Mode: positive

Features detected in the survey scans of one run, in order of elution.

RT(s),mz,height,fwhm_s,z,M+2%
125,255.942,1.1e4,3,-,-
125,129.979,4.4e3,25,-,-
126,427.141,1.1e4,2,1,9
126,438.719,3.5e3,2,-,-
126,172.072,5.8e3,2,-,-
127,317.103,2.8e4,2,1,-
127,499.156,2.2e4,2,-,-
127,195.123,1.5e4,2,-,-
127,718.255,1.1e4,2,-,-
127,388.022,1.0e4,2,-,-
127,483.180,9.0e3,2,1,-
127,233.077,8.2e3,2,-,-
127,461.201,7.1e3,2,-,-
127,496.148,6.1e3,1,2,-
127,515.126,5.7e3,2,-,-
127,250.077,5.6e3,2,-,-
127,304.070,5.6e3,2,-,-
127,226.126,5.4e3,2,-,-
127,120.531,4.9e3,2,-,-
127,342.018,4.6e3,2,-,-
127,975.321,4.6e3,1,-,-
127,192.026,4.1e3,2,-,-
127,756.204,4.0e3,2,-,-
127,200.523,3.8e3,2,-,-
127,159.055,1.9e4,2,2,-
127,236.076,1.4e4,1,2,-
127,142.062,1.0e4,2,-,-
127,367.620,8.1e3,2,2,-
127,356.036,7.5e3,2,-,-
127,326.050,7.3e3,3,-,-
127,147.547,7.2e3,2,-,-
127,301.124,7.0e3,2,-,-
127,740.238,6.3e3,2,-,-
127,201.029,5.5e3,2,-,-
127,117.039,4.6e3,2,-,-
127,405.013,4.6e3,2,-,-
127,90.055,4.5e3,2,-,-
127,578.117,3.9e3,2,-,-
127,343.044,3.5e3,3,-,-
127,264.081,4.6e3,2,-,-
127,209.525,3.5e3,3,-,-
128,334.111,6.0e3,2,-,-
128,310.174,4.1e3,2,-,-
129,252.071,2.2e4,2,1,-
129,409.173,6.9e3,2,2,-
129,424.693,6.4e3,2,2,-
129,247.128,2.4e4,2,-,-
129,424.197,1.4e4,2,-,-
129,450.266,7.2e3,2,2,-
129,201.122,5.2e3,3,-,-
129,351.564,4.2e3,2,-,-
130,431.534,9.4e3,2,3,-
130,635.804,5.7e3,2,-,-
130,202.012,4.9e3,4,-,-
130,263.154,3.5e3,3,-,-
130,232.154,2.7e4,2,1,-
130,431.538,8.9e3,2,3,-
130,126.990,5.0e3,36,-,-
131,202.014,5.2e3,103,-,-
131,231.907,5.0e3,8,-,-
131,406.233,3.7e3,2,3,-
131,408.885,2.0e4,2,3,-
131,70.013,5.2e3,112,-,-
131,302.411,4.1e3,2,-,-
132,118.122,6.8e3,21,-,-
132,612.818,4.6e3,2,2,-
132,218.974,4.4e3,2,-,-
132,343.127,3.9e3,2,-,-
132,345.198,3.4e3,2,-,-
132,207.111,1.0e4,2,-,-
132,201.043,6.0e3,2,-,-
132,389.239,5.0e3,2,-,-
132,378.209,3.9e3,3,-,-
132,421.531,3.8e3,2,3,-
132,98.536,3.5e3,2,-,-
133,257.975,6.1e3,6,-,-
133,433.562,4.7e3,2,1,-
133,272.933,6.6e3,2,-,-
133,432.703,6.5e3,2,-,-
133,403.559,3.7e3,3,-,-
133,297.169,2.8e4,2,2,-
133,236.073,6.4e3,3,-,-
133,446.261,4.6e3,3,1,-
133,449.240,3.6e3,2,-,-
134,254.135,3.7e3,3,-,-
134,365.213,2.1e4,2,2,-
134,139.018,9.9e3,123,-,-
134,517.259,4.6e3,3,-,-
134,485.358,2.2e4,2,-,-
134,243.184,8.2e3,1,-,-
135,420.254,4.2e3,3,-,-
135,203.033,4.1e3,25,-,-
135,89.507,3.4e3,47,-,-
135,185.022,1.0e4,35,-,-
135,218.151,6.9e3,72,1,-
135,226.040,6.3e3,2,-,-
136,391.229,1.0e4,2,3,-
136,270.191,5.5e3,3,-,-
136,229.152,1.3e4,3,-,-
137,139.987,5.7e3,72,-,-
137,218.977,4.8e3,14,-,-
137,553.956,3.5e3,2,3,-
137,272.936,6.8e3,9,-,-
137,523.683,4.0e3,3,-,-
137,523.483,4.0e3,2,-,-
137,142.976,2.5e4,24,-,-
137,523.880,3.6e3,2,-,-
138,659.328,3.9e3,3,-,-
138,239.149,1.6e4,2,-,-
138,136.062,8.3e3,4,-,-
138,277.103,6.0e3,2,-,-
138,424.251,4.1e3,3,3,-
138,298.097,2.1e4,3,1,6
138,262.133,1.4e4,3,1,-
138,230.141,5.2e3,5,-,-
138,544.055,3.9e3,2,-,-
138,330.202,3.9e3,3,-,-
138,477.256,9.6e3,3,3,-
138,231.907,5.1e3,5,-,-
138,571.058,4.4e3,2,2,-
138,571.306,4.3e3,3,-,-
138,353.218,3.9e3,4,-,-
139,375.189,8.8e3,3,-,-
139,257.975,5.8e3,10,-,-
139,569.318,3.6e3,2,-,-
139,236.070,5.3e3,6,-,-
139,393.970,4.9e3,2,2,-
139,551.561,4.5e3,2,-,-
139,524.959,4.1e3,2,3,-
139,443.760,3.5e3,1,2,-
139,551.304,3.8e3,2,-,-
139,589.301,3.7e3,3,2,-
139,423.258,3.6e3,2,2,-
140,346.223,1.4e4,2,-,-
140,229.155,1.1e4,3,-,-
140,434.570,8.6e3,2,3,-
140,276.181,6.2e3,2,-,-
140,302.196,3.5e3,4,-,-
140,188.318,2.7e4,1,-,-
140,117.057,2.6e4,2,-,-
140,132.081,2.5e4,2,1,-
140,115.055,2.3e4,2,1,-
140,227.078,1.6e4,1,-,-
140,142.065,1.4e4,2,-,-
140,130.065,1.4e4,2,-,-
140,622.078,1.3e4,3,2,-
140,243.682,9.7e3,2,-,-
140,306.038,9.2e3,2,-,-
140,243.044,8.1e3,2,-,-
140,160.076,6.9e3,2,-,-
140,443.241,6.7e3,3,-,-
140,373.000,6.0e3,2,-,-
140,631.819,4.5e3,3,-,-
140,91.054,4.0e3,2,-,-
140,341.013,3.9e3,2,-,-
140,498.465,3.8e3,3,-,-
140,273.071,3.7e3,2,-,-
140,302.081,3.6e3,2,-,-
141,622.328,1.8e4,2,2,-
141,622.073,1.3e4,2,2,-
141,498.064,1.0e4,2,-,-
141,178.132,9.6e3,2,-,-
141,497.863,8.6e3,2,-,-
141,442.991,8.0e3,3,-,-
141,498.265,7.7e3,2,-,-
141,796.296,5.2e3,2,-,-
141,505.656,4.4e3,2,-,-
141,329.195,3.8e3,2,3,-
141,631.564,3.7e3,3,2,-
141,505.857,3.5e3,2,-,-
141,416.246,7.4e3,2,2,-
141,389.207,4.6e3,3,-,-
141,590.316,1.4e4,3,3,-
141,366.184,1.2e4,2,3,-
141,439.240,6.9e3,2,3,-
141,548.773,5.8e3,3,2,-
141,472.253,4.0e3,2,-,-
141,654.336,3.7e3,3,-,-
142,590.060,8.0e3,2,2,-
142,566.889,6.4e3,3,-,-
142,708.110,5.9e3,3,2,-
142,567.097,5.6e3,3,-,-
142,529.280,5.0e3,3,-,-
142,472.451,4.5e3,3,-,-
142,590.813,4.3e3,2,-,-
142,654.350,3.8e3,3,-,-
142,567.289,3.7e3,2,-,-
142,708.356,8.2e3,2,2,-
142,566.691,5.0e3,2,-,-
142,567.089,4.8e3,2,-,-
142,456.769,4.5e3,1,-,-
142,231.904,4.4e3,2,-,-
142,639.836,3.7e3,3,2,-
142,531.180,3.6e3,2,-,-
142,529.274,3.6e3,2,-,-
142,386.630,3.0e4,2,2,-
142,734.301,2.9e4,2,1,10
142,405.603,4.6e3,3,2,-
142,378.642,4.5e3,2,-,-
142,367.656,4.4e3,2,-,-
142,218.974,4.3e3,2,-,-
142,456.518,3.6e3,2,-,-
143,441.330,1.2e4,2,1,-
143,221.169,9.2e3,2,-,-
143,577.261,9.1e3,2,1,-
143,410.229,3.8e3,2,-,-
143,475.254,2.4e4,2,2,-
143,633.334,1.5e4,2,3,-
143,484.741,8.0e3,2,-,-
143,484.992,6.6e3,3,-,-
143,476.004,5.3e3,2,-,-
143,114.090,5.3e3,2,-,-
143,659.346,5.1e3,3,-,-
143,494.018,4.1e3,2,-,-
143,493.769,4.0e3,2,-,-
143,718.041,4.0e3,2,3,-
143,646.324,3.4e3,3,-,-
143,475.506,2.1e4,3,-,-
143,658.835,7.2e3,3,2,-
143,532.777,6.1e3,3,-,-
143,682.250,4.3e3,2,-,-
143,645.981,3.9e3,1,-,-
143,509.611,1.3e4,2,3,-
143,532.528,5.9e3,2,2,-
143,682.041,5.2e3,2,3,-
143,534.288,4.4e3,1,3,-
143,169.045,4.4e3,121,-,-
144,590.647,6.6e3,1,3,-
144,443.493,6.0e3,3,-,-
144,459.243,1.1e4,2,2,-
144,448.250,9.8e3,2,2,-
144,456.235,7.8e3,2,2,-
144,443.238,6.6e3,3,2,-
144,304.496,5.9e3,2,3,-
144,692.043,5.8e3,2,3,-
144,594.806,4.2e3,6,2,-
144,590.305,7.8e3,3,2,-
144,276.181,7.3e3,2,-,-
144,412.558,6.4e3,5,2,-
144,561.288,4.1e3,3,-,-
144,348.069,3.6e3,5,-,-
144,500.769,3.6e3,3,-,-
145,279.092,7.1e3,17,-,-
145,522.779,3.7e3,2,2,-
145,439.099,3.7e3,5,-,-
145,261.143,1.9e4,2,-,-
145,466.923,5.3e3,3,-,-
145,384.771,6.8e3,2,2,-
145,390.189,6.7e3,2,-,-
145,442.563,5.2e3,2,-,-
145,236.073,5.1e3,2,-,-
145,249.155,4.0e3,2,-,-
145,362.192,3.5e3,2,-,-
145,255.010,3.4e3,10,-,-
146,547.622,2.5e4,2,-,-
146,718.308,7.5e3,2,1,13
146,378.629,6.7e3,2,2,-
146,560.267,4.4e3,3,-,-
146,820.924,3.9e3,2,-,-
146,558.285,3.5e3,4,-,-
146,420.706,4.8e3,2,-,-
146,487.509,4.3e3,2,-,-
146,487.257,4.2e3,2,2,-
146,352.149,4.0e3,3,-,-
146,558.040,3.9e3,3,2,-
146,533.865,7.5e3,2,-,-
146,321.133,6.7e3,2,1,-
146,667.077,5.1e3,2,-,-
146,231.904,4.7e3,2,-,-
146,300.201,4.7e3,2,-,-
146,533.663,4.3e3,2,-,-
146,666.828,3.7e3,2,2,-
146,160.076,3.7e3,2,-,-
147,513.265,1.4e4,2,1,-
147,381.609,1.4e4,2,2,-
147,529.790,7.9e3,2,2,-
147,373.622,6.0e3,2,2,-
147,341.629,5.8e3,2,-,-
147,354.646,5.6e3,2,2,-
147,534.067,4.7e3,2,-,-
147,155.154,1.9e4,2,1,-
147,504.936,1.5e4,2,3,-
147,236.070,4.3e3,4,-,-
147,316.212,2.5e4,2,1,-
148,279.096,6.6e3,3,-,-
148,438.990,3.5e3,2,2,-
148,273.955,7.3e3,8,-,-
148,449.263,3.7e3,2,2,-
148,548.618,1.2e4,3,-,-
148,420.952,5.5e3,3,-,-
148,560.932,5.4e3,3,3,-
148,341.118,5.2e3,2,-,-
148,821.419,4.8e3,2,2,-
148,218.977,4.8e3,4,-,-
148,434.874,4.6e3,2,3,-
148,437.732,4.1e3,3,-,-
148,481.603,3.8e3,2,3,-
149,470.723,7.0e3,2,-,-
149,560.599,6.9e3,3,3,-
149,319.136,6.8e3,2,-,-
149,420.702,6.3e3,2,2,-
149,301.119,1.6e4,2,1,-
149,458.555,4.7e3,3,3,-
149,491.754,4.0e3,2,2,-
149,477.560,7.5e3,2,3,-
149,424.896,4.5e3,2,3,-
149,384.774,1.6e4,2,2,-
149,768.537,4.3e3,2,-,-
150,505.266,2.0e4,2,3,-
150,520.242,1.9e4,3,3,-
150,760.883,1.2e4,3,2,-
150,174.022,9.1e3,2,-,-
150,771.869,4.2e3,3,2,-
150,514.915,4.0e3,2,3,-
150,757.392,3.7e3,3,2,-
150,779.856,5.5e3,2,2,-
150,532.891,4.5e3,3,3,-
150,257.184,5.0e3,3,-,-
151,184.002,1.4e4,36,-,-
151,269.126,1.1e4,2,-,-
151,344.182,6.0e3,2,-,-
151,316.054,2.7e4,2,-,-
151,88.953,2.7e4,2,-,-
151,198.940,2.0e4,1,-,-
151,429.255,1.3e4,2,-,-
151,510.275,1.2e4,1,-,-
151,231.908,1.0e4,17,-,-
151,188.917,8.7e3,1,-,-
151,280.096,7.8e3,2,-,-
151,120.080,7.3e3,2,-,-
151,77.038,5.5e3,1,-,-
151,216.950,4.2e3,4,-,-
151,585.373,1.7e4,2,1,-
151,273.951,7.9e3,4,-,-
151,293.192,5.6e3,2,2,-
151,129.978,4.5e3,235,-,-
151,500.601,3.8e3,2,3,-
152,177.954,6.0e3,75,-,-
152,523.234,1.3e4,2,3,-
152,765.371,1.3e4,2,2,-
152,392.930,9.2e3,2,-,-
152,147.035,3.5e3,18,-,-
152,118.122,6.1e3,12,-,-
152,295.128,5.0e3,2,-,-
152,236.070,4.3e3,2,-,-
152,528.263,3.6e3,3,-,-
153,396.868,9.3e3,2,3,-
153,437.755,5.0e3,2,2,-
153,218.974,4.8e3,4,-,-
153,560.256,7.0e3,2,3,-
153,588.777,5.6e3,2,2,-
153,820.901,5.4e3,2,2,-
153,588.525,3.9e3,2,-,-
153,220.063,7.5e3,2,-,-
153,183.076,4.6e3,1,-,-
153,130.158,3.7e3,7,-,-
154,365.155,1.8e4,2,1,-
154,464.849,1.2e4,2,-,-
154,464.646,9.0e3,2,-,-
154,465.043,8.5e3,2,-,-
154,580.555,6.3e3,2,2,-
154,637.304,5.7e3,2,3,-
154,465.246,4.9e3,3,-,-
154,167.549,4.7e3,317,-,-
154,236.999,4.7e3,20,-,-
154,653.328,9.4e3,2,1,12
154,580.805,8.1e3,2,-,-
154,346.140,5.1e3,2,-,-
154,644.632,4.6e3,2,-,-
154,378.157,3.9e3,2,3,-
155,547.756,7.9e3,2,-,-
155,548.266,4.4e3,2,-,-
155,372.219,3.8e3,3,2,-
155,255.942,1.4e4,5,-,-
155,526.294,7.8e3,2,-,-
155,526.044,6.9e3,2,2,-
155,472.287,4.3e3,1,-,-
155,358.200,7.0e3,1,-,-
156,246.170,2.4e4,2,-,-
156,385.146,7.4e3,2,-,-
156,583.277,4.8e3,2,2,-
156,629.318,3.7e3,2,-,-
156,363.163,9.4e3,2,-,-
156,236.070,4.0e3,3,-,-
156,578.305,2.2e4,2,-,-
156,578.429,2.0e4,2,-,-
156,924.676,1.3e4,3,-,-
156,993.504,1.2e4,2,-,-
156,924.477,1.0e4,2,-,-
156,777.061,8.0e3,2,-,-
156,666.196,4.7e3,3,-,-
156,924.272,4.4e3,2,-,-
156,666.340,4.1e3,2,-,-
156,599.778,4.0e3,2,-,-
156,828.591,2.0e4,3,-,-
156,709.651,2.0e4,2,1,-
156,661.206,1.9e4,2,-,-
156,621.319,1.8e4,2,-,-
156,621.448,1.7e4,2,-,-
156,679.069,1.6e4,2,-,-
